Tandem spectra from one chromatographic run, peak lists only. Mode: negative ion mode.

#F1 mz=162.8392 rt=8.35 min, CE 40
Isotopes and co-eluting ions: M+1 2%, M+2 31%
75.027 | 21
79.957 | 4
93.047 | 4
118.993 | 40
121.053 | 4
162.839 | 100

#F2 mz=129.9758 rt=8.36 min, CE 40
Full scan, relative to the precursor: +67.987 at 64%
52.990 | 4
61.988 | 100
65.014 | 4

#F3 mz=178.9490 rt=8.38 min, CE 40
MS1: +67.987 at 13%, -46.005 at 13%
59.013 | 47
71.013 | 16
90.925 | 11
90.998 | 20
122.959 | 96
134.988 | 45
150.954 | 100
166.094 | 9

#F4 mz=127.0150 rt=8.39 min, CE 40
82.946 | 100
82.989 | 70

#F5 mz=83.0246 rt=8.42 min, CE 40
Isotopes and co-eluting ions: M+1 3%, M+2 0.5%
56.001 | 1
66.958 | 1
68.001 | 1
83.025 | 100

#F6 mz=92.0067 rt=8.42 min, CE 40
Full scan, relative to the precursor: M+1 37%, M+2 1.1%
65.014 | 100

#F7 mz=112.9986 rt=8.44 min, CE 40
68.995 | 100

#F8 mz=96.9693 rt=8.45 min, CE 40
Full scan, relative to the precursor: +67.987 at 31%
78.959 | 100
96.969 | 17

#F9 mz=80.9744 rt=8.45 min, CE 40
51.124 | 84
58.200 | 100
67.432 | 90
75.619 | 85
76.581 | 90
78.430 | 88

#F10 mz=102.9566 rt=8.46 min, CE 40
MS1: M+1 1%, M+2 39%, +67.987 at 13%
59.013 | 100
61.988 | 8
74.024 | 8
74.961 | 14
75.008 | 8

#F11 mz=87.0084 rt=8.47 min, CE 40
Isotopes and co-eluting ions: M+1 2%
54.430 | 8
55.812 | 8
58.843 | 8
61.555 | 9
87.008 | 100

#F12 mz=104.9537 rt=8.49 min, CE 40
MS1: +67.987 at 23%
59.774 | 93
61.368 | 100
76.958 | 81
78.598 | 82
98.741 | 77

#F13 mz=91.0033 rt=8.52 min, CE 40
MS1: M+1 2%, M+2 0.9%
65.308 | 100

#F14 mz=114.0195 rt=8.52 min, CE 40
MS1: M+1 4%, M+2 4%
68.995 | 100
71.013 | 18
72.009 | 5
114.020 | 4

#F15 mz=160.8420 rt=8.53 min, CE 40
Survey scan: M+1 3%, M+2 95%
59.013 | 1
71.013 | 1
73.029 | 1
104.986 | 1
132.981 | 1
160.842 | 100

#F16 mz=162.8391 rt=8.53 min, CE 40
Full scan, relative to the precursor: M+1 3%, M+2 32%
54.071 | 1
65.010 | 1
92.081 | 1
92.906 | 1
118.993 | 8
121.052 | 1
160.824 | 1
162.839 | 100

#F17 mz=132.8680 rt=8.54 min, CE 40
56.012 | 1
61.941 | 1
71.014 | 2
78.959 | 3
96.970 | 8
132.868 | 100

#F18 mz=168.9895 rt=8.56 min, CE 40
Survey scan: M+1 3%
58.604 | 5
59.207 | 5
67.030 | 5
81.689 | 6
93.655 | 6
97.476 | 6
103.499 | 6
132.894 | 5
168.989 | 100

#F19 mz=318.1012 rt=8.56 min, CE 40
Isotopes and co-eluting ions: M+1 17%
79.957 | 100
95.946 | 7
124.008 | 59
279.955 | 7
318.105 | 53

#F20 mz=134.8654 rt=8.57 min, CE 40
61.507 | 2
65.014 | 2
68.640 | 2
82.844 | 2
96.970 | 3
134.866 | 100

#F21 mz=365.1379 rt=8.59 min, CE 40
56.867 | 100
57.088 | 73
62.332 | 78
135.793 | 84
155.283 | 74
249.496 | 87
295.069 | 88

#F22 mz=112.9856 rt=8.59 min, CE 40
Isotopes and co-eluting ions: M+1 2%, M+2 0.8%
68.995 | 100
112.986 | 4

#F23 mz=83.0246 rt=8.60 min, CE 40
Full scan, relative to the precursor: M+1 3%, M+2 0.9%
68.001 | 1
83.025 | 100

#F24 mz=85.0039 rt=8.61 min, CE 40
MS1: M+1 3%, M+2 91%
57.993 | 6
85.004 | 100

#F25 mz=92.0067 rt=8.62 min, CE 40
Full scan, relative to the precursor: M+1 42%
65.014 | 100

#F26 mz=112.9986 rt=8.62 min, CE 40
68.995 | 100

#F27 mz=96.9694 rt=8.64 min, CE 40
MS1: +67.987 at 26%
78.959 | 100
96.969 | 17

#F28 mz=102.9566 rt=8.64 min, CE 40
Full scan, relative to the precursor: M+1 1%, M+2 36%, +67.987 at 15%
59.013 | 100
61.988 | 10
74.962 | 27
102.957 | 8

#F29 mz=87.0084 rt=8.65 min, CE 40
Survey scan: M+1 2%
62.257 | 7
62.647 | 7
66.469 | 6
87.008 | 100

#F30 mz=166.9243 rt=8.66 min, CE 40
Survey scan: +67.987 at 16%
54.029 | 7
110.934 | 37
138.930 | 100
166.923 | 8

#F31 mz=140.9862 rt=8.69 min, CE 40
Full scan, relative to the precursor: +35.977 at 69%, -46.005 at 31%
72.993 | 69
82.954 | 90
83.025 | 95
92.081 | 100

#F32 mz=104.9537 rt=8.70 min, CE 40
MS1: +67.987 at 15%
63.851 | 100
99.048 | 92

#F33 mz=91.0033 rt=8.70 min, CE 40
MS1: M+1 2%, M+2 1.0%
53.774 | 81
56.313 | 90
56.349 | 90
57.085 | 83
80.844 | 100
88.078 | 83

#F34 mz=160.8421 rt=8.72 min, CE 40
59.013 | 4
71.087 | 3
73.029 | 6
104.986 | 9
131.985 | 4
132.982 | 6
160.842 | 100

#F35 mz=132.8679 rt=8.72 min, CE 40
58.979 | 2
70.917 | 2
78.958 | 2
96.970 | 8
132.868 | 100

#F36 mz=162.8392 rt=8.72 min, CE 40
75.027 | 7
83.024 | 4
118.993 | 38
136.950 | 4
140.818 | 3
162.839 | 100

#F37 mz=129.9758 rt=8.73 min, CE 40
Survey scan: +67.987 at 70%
50.559 | 4
61.988 | 100
76.738 | 4
80.556 | 4
112.830 | 4

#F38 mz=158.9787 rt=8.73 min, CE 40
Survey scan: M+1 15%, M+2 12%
65.053 | 6
102.989 | 100
125.834 | 7
130.984 | 98
146.871 | 7

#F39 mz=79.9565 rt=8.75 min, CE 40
50.538 | 63
54.686 | 51
62.171 | 56
67.705 | 54
79.957 | 100

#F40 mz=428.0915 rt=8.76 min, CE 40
61.960 | 79
70.494 | 74
96.960 | 98
157.488 | 100
290.893 | 93

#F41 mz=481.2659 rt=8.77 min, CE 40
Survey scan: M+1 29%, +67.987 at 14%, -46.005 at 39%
88.883 | 64
96.960 | 76
149.988 | 64
259.844 | 73
358.845 | 78
361.223 | 100

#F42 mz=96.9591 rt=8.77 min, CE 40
78.959 | 100
96.960 | 21

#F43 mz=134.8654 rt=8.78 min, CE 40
53.389 | 2
53.678 | 2
134.866 | 100

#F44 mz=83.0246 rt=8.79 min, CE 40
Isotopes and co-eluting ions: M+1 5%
50.045 | 1
66.959 | 1
68.001 | 2
83.025 | 100

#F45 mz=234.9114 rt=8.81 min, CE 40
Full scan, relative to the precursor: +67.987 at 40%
79.957 | 49
103.325 | 37
124.654 | 39
133.568 | 42
138.930 | 100

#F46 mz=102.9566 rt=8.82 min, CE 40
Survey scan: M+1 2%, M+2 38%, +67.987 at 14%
51.998 | 10
59.013 | 100
61.988 | 25
74.962 | 60
90.001 | 10

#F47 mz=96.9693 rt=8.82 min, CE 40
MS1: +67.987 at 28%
78.959 | 100
96.969 | 16

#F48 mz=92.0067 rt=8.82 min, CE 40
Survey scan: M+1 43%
65.014 | 100

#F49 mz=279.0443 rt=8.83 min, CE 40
58.943 | 48
79.957 | 100
153.804 | 50
183.946 | 49
233.139 | 61

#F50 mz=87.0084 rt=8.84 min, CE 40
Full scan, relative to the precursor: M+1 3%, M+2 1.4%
75.227 | 9
87.008 | 100

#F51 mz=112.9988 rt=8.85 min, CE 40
68.995 | 100

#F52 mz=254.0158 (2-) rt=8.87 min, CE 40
68.674 | 67
88.919 | 64
95.610 | 64
102.268 | 63
111.918 | 74
132.005 | 69
181.558 | 78
211.006 | 80
439.652 | 100

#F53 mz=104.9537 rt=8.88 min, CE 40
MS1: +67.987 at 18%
54.643 | 87
73.416 | 88
76.958 | 100
91.239 | 90

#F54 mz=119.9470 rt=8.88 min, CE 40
61.988 | 100
94.902 | 4

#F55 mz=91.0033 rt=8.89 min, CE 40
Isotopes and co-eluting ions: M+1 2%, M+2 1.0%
60.098 | 95
67.374 | 91
72.436 | 100

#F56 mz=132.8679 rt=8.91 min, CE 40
56.047 | 2
96.969 | 4
102.070 | 2
132.868 | 100

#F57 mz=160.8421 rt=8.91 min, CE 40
54.980 | 4
70.994 | 4
73.029 | 6
104.987 | 8
132.981 | 9
160.842 | 100

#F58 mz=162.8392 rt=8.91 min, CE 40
118.030 | 6
118.993 | 64
119.050 | 77
121.052 | 8
162.839 | 100

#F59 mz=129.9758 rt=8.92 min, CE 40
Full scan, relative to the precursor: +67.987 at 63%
61.988 | 100

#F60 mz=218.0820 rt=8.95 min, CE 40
88.920 | 72
110.123 | 82
137.963 | 82
146.961 | 100
161.906 | 76
169.099 | 69

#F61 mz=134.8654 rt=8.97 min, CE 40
65.014 | 1
96.113 | 2
134.866 | 100

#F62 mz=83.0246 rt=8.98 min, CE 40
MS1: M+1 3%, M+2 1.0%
68.001 | 1
83.025 | 100

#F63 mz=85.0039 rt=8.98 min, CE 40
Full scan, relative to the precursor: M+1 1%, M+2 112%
54.677 | 1
55.704 | 1
57.993 | 7
85.004 | 100

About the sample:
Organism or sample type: Canis lupus familiaris
Instrument: Thermo Q Exactive Orbitrap
Material: serum
Sample: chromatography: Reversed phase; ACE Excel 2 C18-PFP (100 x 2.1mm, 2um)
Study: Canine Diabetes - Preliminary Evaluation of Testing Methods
